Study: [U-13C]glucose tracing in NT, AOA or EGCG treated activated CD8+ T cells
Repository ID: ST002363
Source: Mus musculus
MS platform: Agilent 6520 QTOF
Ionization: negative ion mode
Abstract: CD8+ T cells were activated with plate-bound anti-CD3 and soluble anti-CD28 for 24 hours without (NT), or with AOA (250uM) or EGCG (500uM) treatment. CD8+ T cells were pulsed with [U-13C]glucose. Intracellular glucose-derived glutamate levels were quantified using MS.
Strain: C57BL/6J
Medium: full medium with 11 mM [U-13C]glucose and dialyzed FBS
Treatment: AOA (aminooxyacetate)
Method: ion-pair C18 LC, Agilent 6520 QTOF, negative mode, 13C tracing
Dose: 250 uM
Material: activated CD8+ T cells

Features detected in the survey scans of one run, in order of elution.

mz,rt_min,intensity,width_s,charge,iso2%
128.959,5.06,2.4e3,18,-,-
209.065,5.06,1.5e3,4,-,-
303.004,5.09,2.1e3,5,-,-
194.030,5.09,1.7e3,10,-,-
167.055,5.09,1.5e3,5,-,-
353.069,5.09,1.5e3,13,-,-
135.029,5.10,3.9e3,8,1,-
287.028,5.10,2.3e3,4,-,-
196.035,5.13,1.5e3,12,-,-
180.975,5.17,1.7e3,16,-,-
138.971,5.17,1.5e3,3,-,-
271.056,5.19,3.1e3,4,-,-
264.938,5.19,1.9e3,2,-,-
311.048,5.19,1.8e3,5,-,-
243.062,5.20,1.9e3,3,-,-
69.068,5.20,1.4e3,3,-,-
264.934,5.21,1.7e3,2,-,-
151.026,5.21,3.4e3,4,1,-
248.079,5.21,2.4e3,8,-,-
353.070,5.23,1.3e3,9,-,-
198.075,5.24,2.5e3,3,-,-
198.073,5.24,2.6e3,6,-,-
214.047,5.25,1.7e3,3,-,-
188.046,5.26,2.8e3,3,-,-
275.050,5.26,1.3e3,3,-,-
168.066,5.27,3.8e3,4,-,-
102.956,5.27,2.3e3,8,-,-
182.951,5.28,1.3e3,1,-,-
226.985,5.29,1.6e3,8,-,-
203.079,5.30,1.5e3,2,-,-
206.102,5.30,1.5e3,2,-,-
146.082,5.30,2.5e3,2,-,-
132.867,5.31,3.1e3,8,-,-
196.035,5.31,3.7e3,5,-,-
275.055,5.32,2.6e3,4,1,-
164.071,5.32,2.1e3,2,1,-
153.868,5.32,1.3e3,9,-,-
110.898,5.32,3.0e3,8,-,-
204.034,5.33,2.0e3,3,-,-
136.863,5.33,1.3e3,8,-,-
108.901,5.33,3.9e3,7,-,-
134.866,5.33,3.2e3,8,-,-
248.974,5.37,4.3e3,19,-,-
139.984,5.38,1.4e3,5,-,-
164.071,5.40,1.6e3,2,-,-
619.291,5.40,3.5e3,3,-,-
622.301,5.41,4.0e3,3,1,26
192.022,5.41,2.2e3,2,-,-
230.078,5.41,1.9e3,2,-,-
268.801,5.42,1.5e3,3,-,-
152.883,5.43,1.9e3,10,-,-
599.322,5.46,2.5e3,3,-,-
602.333,5.46,2.3e3,2,1,18
460.178,5.46,2.0e3,2,1,-
619.291,5.47,3.4e3,2,1,-
622.302,5.47,4.2e3,3,1,-
600.321,5.47,1.3e3,3,1,-
134.047,5.48,3.8e3,3,-,-
150.886,5.48,1.9e3,10,-,-
170.024,5.49,1.4e3,3,-,-
136.865,5.49,1.3e3,4,-,-
136.862,5.50,1.3e3,2,-,-
257.820,5.50,1.4e3,5,-,-
164.836,5.51,4.4e3,18,-,-
134.867,5.51,3.6e3,6,-,-
255.823,5.51,1.5e3,4,-,-
275.059,5.51,1.4e3,3,-,-
172.842,5.52,2.5e3,14,-,-
174.840,5.54,2.2e3,15,-,-
96.922,5.54,1.6e3,12,-,-
193.816,5.54,1.2e3,15,-,-
201.802,5.55,2.7e3,14,-,-
242.791,5.58,2.0e3,2,-,-
186.918,5.61,2.4e3,13,-,-
850.233,5.61,1.6e3,3,-,-
743.326,5.61,1.2e3,3,-,-
858.221,5.61,3.3e3,3,-,-
626.435,5.61,2.1e3,4,-,-
818.261,5.61,2.0e3,2,-,-
700.368,5.61,1.2e3,3,-,-
852.228,5.62,3.8e3,3,-,-
928.159,5.62,3.0e3,2,1,109
1225.888,5.62,3.0e3,3,1,101
562.492,5.62,2.6e3,3,-,-
786.289,5.62,2.6e3,3,-,-
1223.892,5.62,2.1e3,3,1,-
1299.825,5.62,2.1e3,3,1,-
817.260,5.62,2.0e3,2,-,-
488.559,5.62,1.8e3,2,-,-
860.224,5.62,1.7e3,3,-,-
1012.087,5.62,1.5e3,3,-,-
638.433,5.62,1.4e3,3,-,-
1233.885,5.62,1.3e3,2,-,-
710.354,5.62,4.3e3,3,-,-
636.422,5.62,3.4e3,3,-,-
412.623,5.62,3.0e3,3,-,-
338.690,5.62,3.0e3,5,-,-
1229.885,5.62,2.9e3,3,1,74
932.154,5.62,2.4e3,3,1,61
926.163,5.62,1.9e3,3,1,-
1305.818,5.62,1.8e3,3,-,-
712.357,5.62,1.8e3,3,-,-
779.295,5.62,1.7e3,3,-,-
816.264,5.62,1.7e3,3,-,-
820.260,5.62,1.6e3,2,1,54
1297.828,5.62,1.4e3,3,-,-
1151.959,5.62,1.4e3,2,1,99
967.125,5.62,1.3e3,2,-,-
340.722,5.62,1.2e3,3,-,-
1155.953,5.62,1.2e3,2,1,-
776.298,5.63,3.7e3,3,1,-
552.501,5.63,3.3e3,3,-,-
1301.821,5.63,2.6e3,3,1,94
998.099,5.63,2.3e3,3,1,-
819.257,5.63,1.8e3,2,-,-
114.894,5.63,1.8e3,5,-,-
488.566,5.63,1.7e3,2,-,-
774.303,5.63,1.4e3,5,-,-
968.125,5.63,1.4e3,3,1,63
1221.895,5.63,1.3e3,3,-,-
996.110,5.63,1.3e3,10,-,-
762.320,5.64,1.6e3,10,-,-
612.456,5.64,1.3e3,13,-,-
840.248,5.64,1.3e3,7,-,-
466.588,5.64,2.8e3,10,-,-
540.520,5.64,2.4e3,13,-,-
616.451,5.64,2.2e3,13,-,-
242.791,5.64,2.1e3,11,-,-
538.523,5.64,2.0e3,11,-,-
542.518,5.64,2.0e3,13,-,-
464.590,5.64,2.0e3,13,-,-
688.386,5.64,1.9e3,10,-,-
764.318,5.64,1.8e3,12,-,-
320.719,5.64,1.8e3,4,-,-
390.657,5.64,1.7e3,6,-,-
468.585,5.64,1.6e3,13,-,-
318.721,5.65,4.0e3,11,-,-
614.453,5.65,2.2e3,13,-,-
690.383,5.65,2.0e3,10,-,-
392.655,5.65,1.8e3,10,-,-
244.788,5.65,1.5e3,3,-,-
692.381,5.65,1.5e3,13,-,-
618.447,5.65,1.4e3,10,-,-
240.793,5.65,1.7e3,9,-,-
208.065,5.67,1.6e3,3,-,-
179.056,5.67,1.3e3,5,-,-
248.973,5.67,1.8e3,8,-,-
992.112,5.67,1.4e3,11,-,-
640.455,5.68,1.6e3,5,-,-
134.893,5.68,1.2e3,6,-,-
266.796,5.69,1.7e3,6,-,-
788.313,5.69,1.4e3,3,-,-
790.317,5.69,1.2e3,4,-,-
342.728,5.69,2.6e3,5,-,-
120.928,5.69,2.5e3,6,-,-
268.794,5.69,2.5e3,4,-,-
490.592,5.69,2.4e3,4,-,-
492.590,5.69,2.2e3,5,-,-
416.659,5.69,1.7e3,5,-,-
562.501,5.69,1.6e3,4,-,-
714.386,5.69,1.5e3,5,-,-
716.384,5.69,1.4e3,4,-,-
564.522,5.70,1.7e3,4,-,-
642.455,5.70,1.6e3,4,-,-
488.582,5.70,1.3e3,3,-,-
566.524,5.71,1.8e3,5,-,-
344.725,5.71,1.8e3,5,-,-
786.299,5.71,1.6e3,3,-,-
568.521,5.71,1.6e3,4,-,-
418.656,5.71,1.4e3,5,-,-
1299.828,5.71,1.4e3,6,-,-
712.374,5.71,1.3e3,5,-,-
776.302,5.71,2.4e3,7,-,-
340.729,5.71,1.8e3,5,-,-
494.587,5.71,1.4e3,5,-,-
988.115,5.72,2.4e3,11,-,-
984.120,5.72,1.3e3,11,-,-
990.113,5.73,1.9e3,12,1,-
244.785,5.73,1.2e3,1,-,-
314.727,5.73,2.5e3,11,-,-
986.116,5.73,2.1e3,12,1,-
205.946,5.73,1.4e3,2,-,-
840.250,5.73,1.3e3,5,-,-
132.012,5.73,3.4e3,2,-,-
766.315,5.73,1.6e3,12,-,-
552.501,5.74,2.1e3,4,-,-
488.556,5.74,1.3e3,1,-,-
562.489,5.76,1.8e3,3,-,-
688.387,5.76,1.4e3,2,-,-
240.794,5.77,1.6e3,5,-,-
188.915,5.77,1.2e3,3,-,-
166.859,5.79,1.4e3,4,-,-
168.858,5.80,1.5e3,3,-,-
174.840,5.81,1.3e3,10,-,-
172.842,5.82,1.5e3,7,-,-
201.802,5.83,2.9e3,7,-,-
957.974,5.83,4.4e3,9,-,-
179.056,5.85,1.7e3,6,-,-
113.989,5.86,3.1e3,9,-,-
255.076,5.86,1.5e3,2,-,-
134.865,5.87,1.9e3,7,-,-
132.867,5.88,1.7e3,6,-,-
215.032,5.88,3.2e3,5,-,-
217.030,5.89,1.5e3,3,-,-
1033.990,5.90,1.6e3,7,1,-
226.980,5.90,1.5e3,5,-,-
248.972,5.90,2.6e3,9,-,-
956.980,5.91,2.6e3,8,-,-
744.482,5.94,1.3e3,5,-,-
732.474,5.95,3.2e3,5,-,-
672.516,5.95,1.5e3,6,-,-
514.656,5.95,1.8e3,2,-,-
788.435,5.95,1.6e3,5,-,-
828.409,5.95,1.4e3,5,-,-
791.431,5.96,1.3e3,5,-,-
390.710,5.96,2.9e3,6,-,-
998.282,5.96,1.8e3,5,-,-
938.326,5.96,1.5e3,5,-,-
1202.133,5.96,1.4e3,2,-,-
1316.057,5.96,1.3e3,5,-,-
1114.202,5.96,1.3e3,5,-,-
943.324,5.97,2.0e3,5,-,-
821.411,5.97,1.8e3,5,-,-
1233.116,5.97,1.3e3,5,-,-
740.466,5.97,4.2e3,6,-,-
589.573,5.97,4.0e3,5,-,-
766.447,5.97,3.9e3,5,-,-
858.385,5.97,3.7e3,5,-,-
908.346,5.97,3.3e3,5,1,-
1148.177,5.97,2.1e3,5,-,-
939.326,5.97,2.0e3,5,-,-
762.453,5.97,1.7e3,5,-,-
1382.012,5.97,1.5e3,5,-,-
765.449,5.97,4.4e3,5,-,-
764.450,5.97,3.6e3,5,-,-
735.470,5.97,3.6e3,5,-,-
823.408,5.97,3.5e3,5,-,-
882.365,5.97,3.1e3,5,-,-
1320.052,5.97,2.9e3,5,1,-
1086.219,5.97,2.8e3,5,-,-
1059.238,5.97,2.1e3,5,-,-
1084.223,5.97,1.8e3,5,1,-
997.285,5.97,1.5e3,5,-,-
1439.971,5.97,1.3e3,5,-,-
709.488,5.97,1.3e3,6,-,-
797.428,5.98,2.7e3,5,-,-
1029.260,5.98,2.3e3,5,-,-
1144.180,5.98,2.2e3,5,1,-
944.324,5.98,1.5e3,5,-,-
156.878,5.98,1.5e3,6,-,-
1437.971,5.98,1.4e3,5,-,-
1174.159,5.98,1.4e3,5,-,-
883.365,5.98,3.3e3,5,1,57
911.344,5.98,3.0e3,5,-,-
822.409,5.98,3.0e3,5,-,-
916.343,5.98,2.7e3,6,-,-
652.535,5.98,2.4e3,6,-,-
1000.281,5.98,2.4e3,5,1,70
1027.262,5.98,1.8e3,5,-,-
1262.093,5.98,1.7e3,5,1,-
645.540,5.98,1.6e3,2,-,-
964.310,5.98,1.5e3,6,-,-
1205.136,5.98,1.4e3,5,-,-
1202.138,5.98,1.4e3,5,1,-
825.405,5.99,3.5e3,5,1,57
614.557,5.99,3.0e3,5,-,-
646.535,5.99,2.9e3,5,-,-
1034.260,5.99,2.7e3,5,-,-
1146.177,5.99,2.7e3,5,1,-
941.324,5.99,2.6e3,5,1,-
999.283,5.99,2.3e3,5,-,-
707.490,5.99,1.9e3,5,-,-
706.491,5.99,1.8e3,5,-,-
1056.242,5.99,1.8e3,5,-,-
708.489,5.99,1.8e3,5,-,-
1116.200,5.99,1.7e3,5,1,86
645.534,5.99,1.5e3,5,-,-
587.576,5.99,1.4e3,5,-,-
1266.095,5.99,1.3e3,5,-,-
737.468,5.99,4.2e3,5,-,-
966.307,5.99,3.8e3,5,1,-
591.571,5.99,3.5e3,6,-,-
824.406,5.99,3.3e3,5,-,-
1322.051,5.99,3.1e3,5,1,81
881.367,5.99,2.8e3,5,-,-
763.450,5.99,2.7e3,5,-,-
592.572,5.99,2.6e3,5,-,-
588.576,5.99,2.5e3,5,-,-
274.793,5.99,2.5e3,6,-,-
1090.220,5.99,2.4e3,5,1,-
1318.056,5.99,2.4e3,5,-,-
1057.242,5.99,1.9e3,5,-,-
593.576,5.99,1.7e3,5,-,-
1378.013,5.99,1.5e3,5,1,-
733.473,5.99,1.5e3,5,-,-
1115.201,5.99,1.4e3,5,-,-
594.579,5.99,1.4e3,5,-,-
1175.158,5.99,1.3e3,5,1,-
906.351,5.99,1.3e3,5,1,-
1003.285,5.99,1.2e3,5,1,-
1438.966,5.99,1.2e3,5,-,-
590.572,5.99,4.0e3,5,-,-
767.447,5.99,3.6e3,5,1,-
1088.219,5.99,3.3e3,5,-,-
848.391,5.99,2.6e3,5,-,-
880.369,5.99,2.2e3,5,-,-
1204.139,5.99,2.2e3,5,-,-
1206.137,5.99,2.0e3,5,1,63
1173.160,5.99,1.5e3,5,-,-
1142.181,5.99,1.4e3,5,-,-
705.492,5.99,1.4e3,5,-,-
829.411,5.99,1.2e3,5,-,-
566.590,6.00,4.1e3,5,-,-
1024.266,6.00,3.4e3,5,-,-
853.386,6.00,3.3e3,5,-,-
508.638,6.00,3.0e3,4,-,-
739.470,6.00,2.6e3,5,-,-
332.752,6.00,2.6e3,6,-,-
1058.240,6.00,2.1e3,5,-,-
886.367,6.00,1.8e3,5,-,-
918.349,6.00,1.7e3,6,-,-
1060.241,6.00,1.7e3,5,1,-
945.327,6.00,1.3e3,5,-,-
651.531,6.00,3.5e3,5,-,-
214.837,6.00,2.8e3,6,-,-
450.694,6.00,2.7e3,5,-,-
976.305,6.00,2.4e3,6,-,-
940.324,6.00,2.4e3,5,-,-
1380.011,6.00,1.7e3,5,-,-
915.346,6.00,1.5e3,5,-,-
1264.094,6.00,1.4e3,5,1,-
1234.117,6.00,1.3e3,5,1,-
623.558,6.01,1.8e3,5,-,-
1326.051,6.01,1.7e3,5,-,-
1150.179,6.01,1.5e3,5,-,-
684.521,6.01,3.2e3,6,-,-
742.474,6.01,2.3e3,6,-,-
862.405,6.01,2.2e3,6,-,-
770.455,6.01,1.7e3,5,1,-
799.432,6.01,1.5e3,6,-,-
625.558,6.01,1.4e3,1,-,-
683.521,6.01,1.4e3,5,-,-
1092.221,6.01,1.4e3,5,1,-
595.583,6.01,1.2e3,6,-,-
917.350,6.01,1.2e3,5,-,-
628.578,6.02,4.4e3,2,-,-
396.745,6.02,4.3e3,3,-,-
572.618,6.02,4.2e3,1,-,-
804.452,6.02,4.1e3,1,-,-
568.619,6.02,3.9e3,3,-,-
686.534,6.02,3.8e3,2,-,-
630.577,6.02,3.8e3,3,-,-
514.658,6.02,3.7e3,2,-,-
626.570,6.02,3.5e3,6,-,-
456.700,6.02,3.3e3,5,-,-
688.535,6.02,3.1e3,2,-,-
392.747,6.02,2.7e3,6,-,-
690.532,6.02,2.5e3,2,-,-
632.576,6.02,2.3e3,2,-,-
653.538,6.02,2.0e3,5,-,-
744.490,6.02,2.0e3,1,-,-
1038.278,6.02,2.0e3,2,-,-
398.742,6.02,2.0e3,2,-,-
978.316,6.02,1.9e3,5,-,-
746.490,6.02,1.8e3,1,-,-
864.409,6.02,1.7e3,5,-,-
516.656,6.02,1.6e3,1,-,-
340.783,6.02,1.5e3,2,-,-
741.476,6.02,1.4e3,5,-,-
656.551,6.02,1.4e3,2,-,-
982.321,6.02,1.4e3,1,-,-
655.542,6.02,1.3e3,2,-,-
458.695,6.02,1.3e3,2,-,-
748.490,6.02,1.3e3,1,-,-
866.407,6.02,1.2e3,3,-,-
334.791,6.02,4.6e3,2,-,-
520.692,6.02,3.4e3,1,-,-
580.648,6.02,3.1e3,1,-,-
578.650,6.02,2.9e3,1,-,-
638.605,6.02,2.8e3,1,-,-
160.915,6.02,2.7e3,1,-,-
808.450,6.02,2.5e3,1,-,-
404.774,6.02,2.4e3,1,-,-
574.615,6.02,2.1e3,1,-,-
524.688,6.02,1.8e3,1,-,-
522.689,6.02,3.8e3,1,-,-
462.733,6.02,3.7e3,1,-,-
290.854,6.02,3.6e3,1,-,-
344.819,6.02,3.6e3,1,-,-
464.730,6.02,3.4e3,1,-,-
532.719,6.02,2.7e3,1,-,-
406.771,6.02,2.4e3,1,-,-
222.869,6.02,2.0e3,1,-,-
957.968,6.02,1.9e3,2,-,-
348.813,6.02,1.8e3,1,-,-
162.912,6.02,1.8e3,1,-,-
490.823,6.03,4.5e3,1,-,-
618.765,6.03,4.3e3,1,-,-
422.836,6.03,4.1e3,1,-,-
424.833,6.03,3.9e3,1,-,-
